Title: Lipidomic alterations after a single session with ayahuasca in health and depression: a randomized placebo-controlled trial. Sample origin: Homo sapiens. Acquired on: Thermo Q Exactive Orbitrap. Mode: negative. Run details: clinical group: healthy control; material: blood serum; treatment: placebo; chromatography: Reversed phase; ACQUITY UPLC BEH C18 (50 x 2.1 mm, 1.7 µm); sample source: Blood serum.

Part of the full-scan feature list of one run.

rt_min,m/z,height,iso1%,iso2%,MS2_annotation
0.14,348.9026,8.2e5,21,-,
0.18,147.0299,5.7e5,-,-,C5H7O5-
0.19,123.9020,6.1e5,-,-,
0.29,124.9916,2.7e6,-,-,C2H6O4S [M-H]-
0.31,520.8437,5.1e5,30,-,
0.36,412.8740,8.7e5,-,-,
0.36,424.8562,5.8e5,-,-,
0.37,235.9535,2.9e6,-,-,
0.44,314.9293,1.3e6,-,-,
0.44,295.9203,5.2e5,-,-,
0.48,315.9274,8.4e5,-,-,
0.49,313.9310,7.0e6,-,-,
0.49,373.8976,6.3e5,-,-,
0.50,391.9083,2.8e6,25,14,
0.50,469.8855,7.2e5,30,-,
0.54,201.0256,1.6e6,8,-,
0.54,355.9779,7.3e5,-,-,
0.54,374.9920,5.2e5,-,-,
0.56,137.0276,5.5e5,-,-,
0.60,380.0327,7.1e5,25,-,C16H9F3N3O3S-
0.63,468.2816,1.3e6,28,-,
0.65,434.8612,4.9e5,-,-,
0.68,224.0619,5.7e5,18,-,
0.69,374.8946,7.4e5,-,-,
0.70,146.9659,1.2e7,-,-,
0.70,167.9317,2.4e6,-,-,
0.70,254.9611,1.4e6,-,-,
0.70,169.9288,7.0e5,-,-,
0.71,305.0237,5.8e5,-,-,
0.72,286.9120,1.7e7,-,-,
0.72,288.9090,6.8e6,-,-,
0.72,364.8891,3.9e6,-,-,
0.72,287.9116,2.3e6,-,-,
0.72,268.9015,1.3e6,-,-,
0.72,289.9086,9.3e5,-,-,
0.72,270.8985,5.5e5,-,-,
0.74,208.9346,3.4e7,-,-,
0.74,212.9284,8.3e5,-,-,
0.75,187.0070,1.8e7,7,4,C7H7O4S-
0.75,210.9316,1.4e7,-,-,
0.75,139.0071,2.8e6,-,-,C3H7O4S-
0.75,353.0137,2.3e6,23,45,
0.75,441.2629,2.2e6,27,36,
0.75,250.9816,2.2e6,-,-,
0.75,124.9914,2.1e6,-,-,
0.75,132.8679,1.7e6,-,-,
0.75,134.8947,1.5e6,-,-,
0.75,280.9740,1.5e6,-,-,
0.75,172.9913,1.3e6,9,-,
0.75,211.9312,1.2e6,16,-,
0.75,212.0023,1.1e6,9,-,
0.75,134.8652,9.2e5,-,-,
0.75,188.0353,7.7e5,-,-,
0.75,126.9051,7.3e5,-,-,
0.75,188.9863,7.0e5,-,-,
0.75,254.8821,6.5e5,-,-,
0.75,245.0488,6.4e5,-,-,
0.75,192.9586,5.9e5,-,-,
0.75,252.8842,5.6e5,-,-,
0.75,282.9710,5.3e5,-,-,
0.76,167.0210,6.3e7,5,1,
0.76,154.9187,1.6e6,-,-,
0.76,307.0823,9.7e5,-,-,
0.76,255.0876,9.4e5,-,-,
0.76,174.9374,8.0e5,-,-,
0.76,152.8837,7.9e5,-,-,
0.76,252.9787,7.8e5,-,-,
0.76,168.0183,7.7e5,-,-,
0.76,234.8593,7.6e5,-,-,
0.76,259.0282,7.3e5,-,-,
0.76,156.9157,6.4e5,-,-,
0.76,236.8563,5.0e5,-,-,
0.76,189.0405,4.9e5,-,-,
0.77,116.9725,2.1e6,-,-,
0.77,239.0923,1.3e6,12,-,C12H15O5-
0.77,130.9572,9.2e5,-,-,
0.77,268.8010,8.5e5,-,-,
0.77,182.0320,7.0e5,-,-,
0.77,185.0567,6.5e5,-,-,
0.77,150.8866,6.1e5,-,-,
0.77,263.1037,6.0e5,-,-,
0.77,201.1133,5.9e5,-,-,
0.77,266.8039,5.8e5,-,-,
0.77,270.7980,5.1e5,-,-,
0.77,213.0223,5.1e5,14,-,
0.78,128.0353,3.8e6,5,-,C5H6NO3-
0.78,209.9342,3.2e6,10,-,
0.78,367.1584,1.6e6,24,-,
0.78,369.1742,7.9e5,22,10,
0.78,118.9695,7.5e5,-,-,
0.78,256.9194,5.8e5,-,-,
0.80,286.9121,1.1e7,-,-,
0.80,287.9116,1.4e6,-,-,
0.80,289.9087,7.0e5,-,-,
0.80,334.8964,5.8e5,-,-,
0.81,232.9246,7.0e6,-,-,
0.81,288.9091,4.4e6,-,-,
0.81,364.8891,3.4e6,-,-,
0.81,313.9310,2.8e6,-,-,
0.81,366.8860,1.6e6,-,-,
